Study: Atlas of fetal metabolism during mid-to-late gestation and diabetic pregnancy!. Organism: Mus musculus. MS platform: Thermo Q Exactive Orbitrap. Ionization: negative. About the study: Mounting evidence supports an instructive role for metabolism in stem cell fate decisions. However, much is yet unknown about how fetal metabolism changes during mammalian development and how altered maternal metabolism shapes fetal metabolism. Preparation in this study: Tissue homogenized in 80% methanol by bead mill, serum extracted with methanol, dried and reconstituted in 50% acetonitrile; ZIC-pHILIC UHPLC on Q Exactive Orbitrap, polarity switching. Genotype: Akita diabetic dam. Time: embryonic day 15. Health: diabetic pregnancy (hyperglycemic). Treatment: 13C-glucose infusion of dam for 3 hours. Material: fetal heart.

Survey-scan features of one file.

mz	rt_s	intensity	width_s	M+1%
244.9311	974	1.4e5	24	-
570.7267	974	1.4e5	42	-
100.9973	974	1.4e5	28	-
532.7710	974	1.3e5	14	-
328.8488	974	1.3e5	21	-
158.9490	974	1.2e5	31	-
504.7554	974	1.2e5	41	-
388.8512	974	1.1e5	18	-
269.8798	974	1.1e5	21	-
676.6911	974	9.6e4	21	-
450.7872	974	9.5e4	18	-
116.9618	974	8.2e4	35	-
344.8617	974	8.2e4	18	-
692.6659	974	8.1e4	10	-
306.8670	974	7.9e4	21	-
456.7758	974	6.8e4	38	-
654.7089	974	6.4e4	10	-
163.9356	974	6.0e4	28	-
204.9447	974	5.3e4	21	-
488.8074	974	5.2e4	38	-
220.8521	974	4.3e4	21	-
309.8722	974	3.8e4	21	-
572.7250	974	3.8e4	14	-
632.7269	974	3.3e4	38	-
181.9463	974	3.2e4	17	-
238.8972	977	2.0e5	24	-
161.9563	977	1.9e5	28	-
116.9538	977	1.9e5	28	-
426.8075	977	1.4e5	38	-
548.7454	977	1.4e5	41	-
586.7010	977	1.3e5	41	-
384.8154	977	1.0e5	42	-
182.9915	977	9.0e4	56	-
203.9074	977	7.4e4	21	-
648.7012	977	7.2e4	35	-
708.6390	977	6.7e4	35	-
138.9350	977	6.4e4	28	-
814.6037	977	6.0e4	17	-
566.7172	977	5.9e4	42	-
116.9525	977	5.8e4	38	-
